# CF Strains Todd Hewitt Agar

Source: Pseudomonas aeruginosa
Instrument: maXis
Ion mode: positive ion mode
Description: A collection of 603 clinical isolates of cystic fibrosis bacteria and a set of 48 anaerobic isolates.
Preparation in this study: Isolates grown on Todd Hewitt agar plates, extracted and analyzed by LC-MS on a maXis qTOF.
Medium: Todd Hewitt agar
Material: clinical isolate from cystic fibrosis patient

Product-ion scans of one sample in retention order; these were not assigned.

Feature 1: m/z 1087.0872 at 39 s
120.086;49 166.087;132 167.091;44 218.019;52 365.097;35 383.150;68
922.009;999 923.009;229 924.020;66 943.218;50

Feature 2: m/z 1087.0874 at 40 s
87.060;38 120.081;94 166.085;136 225.094;37 227.076;42 294.154;42
603.105;38 922.010;999 923.011;178 924.011;57

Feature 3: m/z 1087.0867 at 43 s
149.060;58 166.087;122 167.085;72 361.246;55 365.118;56 618.636;57
922.008;999 922.109;69 922.172;54 923.012;170

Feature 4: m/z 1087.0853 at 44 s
120.080;41 166.087;164 167.088;65 316.135;41 693.183;37 921.365;37
922.011;999 922.161;48 923.013;204 924.020;55

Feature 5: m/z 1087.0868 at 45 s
166.087;294 167.088;45 171.064;35 330.139;44 723.230;40 787.601;40
921.669;40 922.012;999 923.016;328 924.016;39

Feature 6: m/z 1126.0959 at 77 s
118.066;117 188.070;405 203.053;273 203.138;183 204.056;98 204.231;142
205.098;999 921.999;169 943.991;243 1009.221;134

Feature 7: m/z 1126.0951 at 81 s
118.073;95 188.071;461 203.053;179 204.056;166 205.098;999 206.105;164
467.159;88 469.210;88 922.004;98 943.985;103

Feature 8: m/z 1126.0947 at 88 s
188.072;220 203.053;551 205.098;999 228.069;115 591.223;100 708.058;126
922.015;258 923.034;145 943.997;204 944.999;102

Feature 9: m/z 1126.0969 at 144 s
118.858;94 146.061;99 188.071;970 203.050;495 205.097;999 206.100;176
671.271;85 922.010;406 923.002;104 944.898;90

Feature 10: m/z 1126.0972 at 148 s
146.064;107 171.047;78 188.071;507 203.052;219 205.097;999 206.101;343
207.096;95 227.083;75 485.300;88 922.008;351

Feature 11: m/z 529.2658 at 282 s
130.066;245 227.117;873 227.154;85 228.121;146 229.155;237 255.111;999
256.117;171 283.107;334 284.113;88 342.177;87

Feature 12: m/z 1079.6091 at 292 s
185.167;202 344.184;295 473.016;152 473.274;999 474.273;457 538.218;171
572.336;276 607.345;266 684.230;150 735.454;164

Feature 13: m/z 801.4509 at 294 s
137.083;108 146.031;108 244.121;113 313.810;141 326.210;149 360.190;999
361.200;235 362.198;107 473.262;107 743.910;115

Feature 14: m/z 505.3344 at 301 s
188.060;86 211.112;86 217.084;89 229.160;107 322.166;93 342.178;92
372.198;93 419.688;92 465.244;86 505.330;999

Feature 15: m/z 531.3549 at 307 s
132.987;123 216.116;129 235.117;419 266.127;140 380.101;146 406.300;136
408.190;131 440.002;123 529.011;131 531.356;999

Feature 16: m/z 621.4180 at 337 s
108.042;129 131.001;192 184.148;125 259.991;121 291.053;123 454.006;123
502.499;119 507.516;131 590.464;119 621.417;999

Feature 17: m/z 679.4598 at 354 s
159.091;134 169.015;132 176.134;123 224.049;132 335.030;123 421.107;130
495.102;130 508.483;127 552.531;152 679.456;999

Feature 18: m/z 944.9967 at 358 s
108.042;431 165.069;529 172.037;500 353.120;469 413.998;529 453.232;485
459.231;439 511.317;416 726.962;500 944.986;999

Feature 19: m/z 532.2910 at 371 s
57.051;41 119.086;120 135.078;108 156.027;42 210.034;42 239.992;47
272.997;41 437.194;999 438.197;406 439.203;129

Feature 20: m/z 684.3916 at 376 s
119.853;141 216.142;131 240.115;166 270.186;621 272.201;999 273.200;186
388.202;117 411.211;121 546.431;117 613.401;125

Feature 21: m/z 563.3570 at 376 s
267.933;67 292.167;641 293.175;320 294.182;999 295.187;179 311.192;70
312.188;120 313.193;96 335.168;60 446.174;67

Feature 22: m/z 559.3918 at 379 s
116.070;77 164.931;92 170.009;92 270.183;95 272.201;999 273.202;321
288.196;755 289.200;213 418.032;87 450.978;78

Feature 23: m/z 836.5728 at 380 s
287.223;129 292.170;380 292.206;148 293.172;181 294.183;999 295.184;542
312.196;142 415.982;118 753.866;146 801.194;137

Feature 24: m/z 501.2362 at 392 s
185.873;85 317.143;247 335.153;999 336.159;164 353.164;497 354.174;101
370.038;88 409.189;418 410.194;133 411.192;97

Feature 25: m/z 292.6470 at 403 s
126.154;215 135.084;229 154.943;404 172.075;289 184.062;215 198.095;269
210.965;487 228.981;326 233.153;320 249.186;999

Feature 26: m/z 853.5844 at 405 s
126.948;85 193.150;93 299.276;93 374.652;124 525.182;80 743.991;87
770.213;109 774.174;98 808.013;186 853.579;999

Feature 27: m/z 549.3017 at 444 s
104.995;155 166.092;89 233.114;207 235.111;92 358.937;96 379.171;999
379.238;106 380.172;171 381.173;103 549.295;121

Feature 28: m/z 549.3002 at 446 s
104.996;136 131.007;59 189.165;52 215.106;81 233.114;101 242.281;57
253.132;59 379.170;999 380.172;89 466.274;56

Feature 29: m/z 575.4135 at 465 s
147.976;94 151.000;118 175.033;181 176.068;119 177.098;93 193.020;98
196.028;101 396.186;96 427.235;108 575.412;999

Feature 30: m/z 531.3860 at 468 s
119.086;125 129.100;89 137.124;105 155.080;84 161.136;143 180.151;80
197.984;93 321.242;80 494.098;86 531.387;999

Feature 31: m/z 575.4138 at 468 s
135.003;117 149.013;108 151.010;108 168.935;105 175.043;179 202.041;110
265.142;117 461.927;108 499.348;112 575.414;999

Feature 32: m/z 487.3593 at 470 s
131.003;120 134.968;125 155.883;120 175.048;101 240.901;97 299.091;97
319.257;94 402.255;130 437.183;101 487.360;999

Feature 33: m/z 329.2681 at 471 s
147.114;170 159.067;999 172.078;327 173.081;238 184.074;306 185.079;245
186.093;254 227.178;160 271.122;181 329.268;971

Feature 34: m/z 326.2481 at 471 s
159.067;500 168.081;326 172.078;562 173.084;155 184.075;698 185.084;559
186.089;191 198.088;138 243.876;142 326.248;999

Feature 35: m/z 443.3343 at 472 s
87.043;76 155.105;69 175.038;63 187.057;59 283.264;66 284.081;63
289.160;87 341.331;101 347.049;59 443.335;999

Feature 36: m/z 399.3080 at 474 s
80.950;110 84.086;121 120.080;110 134.034;144 172.959;92 273.030;100
311.301;100 363.346;92 379.366;91 399.307;999

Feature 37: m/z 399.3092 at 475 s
108.089;136 157.106;130 195.100;112 229.955;122 250.955;114 258.090;140
354.136;110 368.346;108 379.307;120 399.308;999

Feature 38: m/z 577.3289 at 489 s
104.993;117 215.104;104 233.112;132 235.114;78 369.281;86 379.171;999
380.172;383 407.198;269 408.206;202 408.354;80

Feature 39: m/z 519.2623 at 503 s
251.042;92 253.047;95 281.114;85 281.170;109 296.953;100 325.216;85
370.198;104 516.250;91 517.368;81 519.261;999

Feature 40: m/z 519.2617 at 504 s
179.096;114 242.843;118 251.048;181 257.944;116 268.985;120 308.107;189
363.162;139 498.006;101 517.348;122 519.263;999

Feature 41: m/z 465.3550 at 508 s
102.092;129 256.124;92 266.997;82 283.274;96 311.297;214 317.175;94
335.190;88 353.229;123 368.349;243 465.353;999

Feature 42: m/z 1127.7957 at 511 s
80.957;48 155.015;44 162.043;46 390.897;47 464.430;51 465.355;999
466.358;346 467.359;108 469.369;47 565.517;44

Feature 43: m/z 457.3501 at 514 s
149.130;130 156.037;147 181.161;130 211.075;118 230.990;120 237.038;159
274.168;125 277.228;181 428.268;137 457.349;999

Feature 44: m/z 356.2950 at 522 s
99.062;87 109.100;122 129.077;101 159.070;123 163.024;98 167.026;86
173.081;165 185.077;137 353.747;97 356.293;999

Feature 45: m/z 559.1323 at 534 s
165.035;87 177.109;92 181.161;131 242.292;92 288.007;87 298.089;102
359.215;87 392.313;128 557.353;123 559.130;999

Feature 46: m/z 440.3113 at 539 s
144.876;120 181.062;144 184.891;132 191.001;118 198.973;116 209.115;203
233.161;144 264.986;116 438.235;134 440.312;999

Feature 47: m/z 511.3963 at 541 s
95.059;133 140.068;197 189.091;137 262.868;149 263.129;135 432.259;128
449.767;137 453.032;135 509.342;133 511.394;999

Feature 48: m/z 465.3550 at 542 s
83.090;54 123.120;51 157.077;47 163.150;50 185.890;48 193.100;51
223.088;47 353.232;64 365.227;50 465.355;999

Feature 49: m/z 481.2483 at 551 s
167.082;100 172.901;98 173.961;92 184.892;98 197.057;77 215.187;113
291.266;87 300.836;83 478.310;81 481.245;999

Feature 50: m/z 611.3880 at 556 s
87.047;168 90.062;131 133.088;202 145.089;212 261.175;125 313.305;148
328.267;131 546.645;208 608.820;121 611.386;999

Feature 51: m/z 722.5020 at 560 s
97.099;125 239.232;110 265.249;132 551.510;111 577.520;486 578.527;403
579.526;376 580.543;125 685.438;999 686.438;114

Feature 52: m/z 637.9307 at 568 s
87.046;999 88.051;348 145.088;358 200.125;380 203.131;510 229.139;586
233.177;478 258.168;369 417.248;510 545.376;391

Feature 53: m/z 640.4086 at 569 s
87.043;143 111.115;101 166.090;130 200.123;200 229.141;142 257.161;102
258.157;95 287.175;93 638.395;231 640.405;999

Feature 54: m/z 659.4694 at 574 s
184.883;143 189.047;141 227.229;149 439.198;173 440.203;179 495.266;683
546.305;130 551.328;999 607.389;476 659.469;719

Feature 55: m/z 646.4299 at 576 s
148.933;86 206.008;117 207.134;120 258.142;91 280.155;205 281.160;87
347.141;84 477.254;91 538.320;93 646.430;999

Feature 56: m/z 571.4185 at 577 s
109.127;127 163.128;109 231.071;124 238.142;125 256.257;113 260.164;116
347.129;131 373.172;149 568.803;120 571.417;999

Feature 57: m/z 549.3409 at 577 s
95.086;699 101.062;621 109.102;592 157.081;650 184.097;611 266.136;582
344.144;601 489.314;863 546.368;999 547.340;650

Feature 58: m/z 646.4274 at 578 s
107.091;139 223.096;165 234.151;148 241.098;162 262.147;186 431.267;126
474.283;208 534.293;230 586.408;298 646.428;999

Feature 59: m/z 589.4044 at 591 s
164.839;101 169.996;131 199.096;125 199.132;999 199.169;118 200.135;157
406.224;108 413.263;123 587.410;122 587.547;165

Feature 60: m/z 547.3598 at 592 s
149.137;161 157.084;999 158.083;219 255.930;135 301.142;169 307.188;122
413.269;174 495.053;137 545.255;126 547.356;204

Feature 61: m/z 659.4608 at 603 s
223.141;215 313.233;143 353.213;183 465.329;145 501.394;138 577.456;205
578.470;220 599.441;165 600.450;160 659.460;999

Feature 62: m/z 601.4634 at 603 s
90.066;89 127.883;82 190.125;85 214.156;87 226.022;117 233.034;77
284.812;92 401.167;74 458.336;76 601.465;999

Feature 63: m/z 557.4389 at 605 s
107.969;56 186.997;49 284.811;56 321.050;59 353.063;52 355.184;51
457.284;69 536.320;62 555.378;74 557.438;999

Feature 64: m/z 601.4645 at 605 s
98.136;166 184.890;223 237.985;223 247.012;233 279.991;155 433.373;182
473.003;163 492.306;160 599.467;206 601.464;999

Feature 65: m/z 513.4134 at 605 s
147.117;63 176.017;90 235.117;66 252.159;66 284.849;69 286.825;112
442.837;66 443.281;72 507.824;66 513.412;999

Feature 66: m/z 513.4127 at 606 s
161.134;28 197.082;32 205.156;29 256.264;30 336.797;28 344.140;28
382.403;30 502.539;28 511.420;39 513.413;999

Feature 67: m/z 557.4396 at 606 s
87.047;94 120.086;84 181.054;75 184.886;75 283.264;98 293.159;83
296.747;75 495.349;73 555.076;76 557.440;999

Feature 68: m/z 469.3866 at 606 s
89.001;40 89.063;53 130.150;41 276.930;45 401.239;43 429.960;46
455.964;46 466.458;44 467.350;46 469.385;999

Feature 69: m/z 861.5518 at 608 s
415.176;716 471.235;599 472.239;310 527.300;999 528.302;379 563.222;228
620.289;188 637.307;182 675.353;184 861.552;197

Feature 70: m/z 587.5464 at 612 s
87.102;157 135.007;174 177.091;367 178.102;186 181.086;153 193.118;294
211.062;245 213.074;160 226.947;165 587.550;999

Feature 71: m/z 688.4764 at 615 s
251.093;117 516.324;132 549.484;174 574.345;117 576.354;135 628.452;303
632.424;112 685.431;215 686.446;245 688.475;999

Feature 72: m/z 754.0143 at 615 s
87.045;835 200.121;999 203.128;954 229.141;790 233.176;497 235.169;469
255.153;519 258.169;677 287.188;722 719.481;519

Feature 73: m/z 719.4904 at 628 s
111.117;155 233.178;149 235.154;168 575.497;350 576.513;176 577.517;999
578.526;281 579.511;157 716.506;196 719.483;372

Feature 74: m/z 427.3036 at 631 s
90.979;184 163.149;152 179.218;137 195.042;137 309.276;221 334.288;134
384.190;137 391.235;157 425.280;307 427.305;999

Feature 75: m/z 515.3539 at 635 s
109.100;172 176.071;208 254.248;186 301.174;164 321.328;158 382.034;164
469.318;172 512.386;194 513.403;272 515.355;999

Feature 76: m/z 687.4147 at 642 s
90.977;183 95.084;61 97.099;62 176.069;66 216.921;100 243.106;66
267.165;60 617.540;66 685.437;210 687.413;999

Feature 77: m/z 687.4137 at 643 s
87.047;99 117.092;81 300.823;91 323.194;93 450.996;85 561.176;94
684.464;89 684.499;86 685.439;359 687.417;999

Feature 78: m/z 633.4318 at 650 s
134.018;114 185.893;111 410.180;122 441.254;131 487.273;133 509.188;120
521.312;122 588.384;118 631.409;159 633.434;999

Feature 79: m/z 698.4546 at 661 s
203.127;999 214.153;989 226.952;989 232.185;708 291.212;728 316.892;822
365.866;749 559.511;718 679.443;780 698.447;947

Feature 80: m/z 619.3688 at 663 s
82.069;145 129.127;145 133.086;156 230.930;152 314.191;162 357.124;158
553.383;226 559.523;160 616.576;199 619.367;999

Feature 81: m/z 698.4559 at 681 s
137.110;484 200.119;414 226.949;999 228.835;484 245.951;465 362.935;414
611.393;414 645.369;528 695.492;573 696.633;541

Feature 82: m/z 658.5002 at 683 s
161.055;104 216.922;176 226.955;145 432.243;137 544.361;267 545.367;226
546.375;225 549.340;99 656.484;432 658.500;999

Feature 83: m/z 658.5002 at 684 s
216.923;96 225.075;133 434.251;138 544.361;196 545.364;131 546.378;113
547.374;161 549.341;100 656.486;467 658.500;999

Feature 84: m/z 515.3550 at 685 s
90.982;132 175.035;132 184.889;206 242.841;136 286.297;138 318.795;119
329.092;134 351.254;168 513.380;123 515.355;999

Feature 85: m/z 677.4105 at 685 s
132.994;176 135.003;279 176.068;236 200.952;191 210.062;171 226.954;299
337.001;205 582.367;171 674.477;176 677.404;999

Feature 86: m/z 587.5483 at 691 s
86.079;62 90.977;62 176.064;82 216.921;87 216.967;76 347.222;66
497.369;69 574.391;74 585.378;65 587.549;999

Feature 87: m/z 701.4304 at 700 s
90.979;128 117.092;94 158.967;212 211.060;103 226.954;256 231.210;109
563.113;94 568.822;91 698.446;186 701.427;999

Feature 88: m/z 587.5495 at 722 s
176.070;118 226.952;190 230.999;105 295.977;130 312.034;112 374.953;101
379.903;115 546.997;110 584.881;104 587.550;999

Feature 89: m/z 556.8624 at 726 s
90.977;765 131.073;391 133.088;450 134.018;374 158.967;999 184.891;532
216.926;619 226.952;853 286.007;386 354.970;391

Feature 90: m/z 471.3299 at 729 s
175.886;132 176.036;110 182.961;112 270.242;110 288.184;165 299.118;114
305.746;128 404.927;112 469.391;160 471.330;999

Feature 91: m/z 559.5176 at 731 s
104.052;123 158.963;188 216.921;315 217.107;151 218.013;127 218.918;176
219.213;145 515.320;357 557.521;244 559.516;999

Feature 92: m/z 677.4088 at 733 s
158.022;171 175.952;157 200.951;155 216.929;166 269.990;155 351.228;155
402.865;155 439.205;162 675.552;157 677.411;999

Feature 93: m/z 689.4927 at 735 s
100.922;163 174.948;175 192.035;168 216.921;194 226.950;204 577.379;196
686.035;170 686.443;189 687.437;175 689.491;999

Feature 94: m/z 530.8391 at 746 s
107.971;124 158.964;202 192.038;126 226.951;999 227.975;145 410.268;130
436.850;126 478.987;133 506.203;130 528.562;126

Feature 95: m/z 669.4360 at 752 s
145.149;151 211.254;166 216.927;216 226.951;744 241.080;159 245.094;180
362.923;324 437.191;195 629.022;197 669.436;999

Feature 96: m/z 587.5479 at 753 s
128.951;76 158.962;80 178.071;127 179.186;88 226.952;71 302.026;73
305.057;74 352.017;79 454.242;77 587.547;999

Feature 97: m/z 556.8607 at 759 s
87.045;324 162.054;277 216.922;999 226.950;614 284.910;316 285.991;272
322.980;277 422.879;355 553.335;333 553.843;398

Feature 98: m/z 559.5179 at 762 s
82.947;123 135.003;129 158.964;158 162.051;168 201.872;137 213.020;127
216.921;328 226.949;166 515.318;145 559.518;999

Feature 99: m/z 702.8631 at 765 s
90.126;173 90.978;145 219.916;163 226.949;999 243.183;138 245.115;154
286.145;147 350.170;152 430.906;262 463.286;157

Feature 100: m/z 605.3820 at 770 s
239.087;117 537.395;999 538.398;469 539.464;90 541.035;120 602.500;94
603.356;101 603.407;285 603.445;97 603.461;182

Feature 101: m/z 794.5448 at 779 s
130.096;259 130.160;873 131.163;219 354.907;241 551.323;341 552.328;250
607.388;999 608.398;310 663.454;831 664.459;713

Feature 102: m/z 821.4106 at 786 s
158.160;87 162.101;82 269.157;82 340.913;89 537.395;83 595.891;79
685.436;999 686.440;449 687.186;93 687.438;255

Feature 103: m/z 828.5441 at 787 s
163.106;120 164.115;176 165.113;272 166.098;999 167.102;157 226.949;94
226.967;95 420.893;130 429.297;83 685.424;106

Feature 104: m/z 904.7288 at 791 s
158.962;203 216.924;183 226.951;614 240.229;155 241.175;171 242.284;999
243.287;285 362.930;308 430.915;200 607.395;158

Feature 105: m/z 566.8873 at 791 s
90.979;202 157.802;100 158.964;999 180.960;108 226.952;764 227.966;107
296.007;97 450.850;96 564.212;96 565.381;120

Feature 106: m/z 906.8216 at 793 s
158.961;193 226.951;779 227.954;234 228.958;157 242.286;303 362.923;685
430.912;999 430.986;285 498.903;575 634.871;377
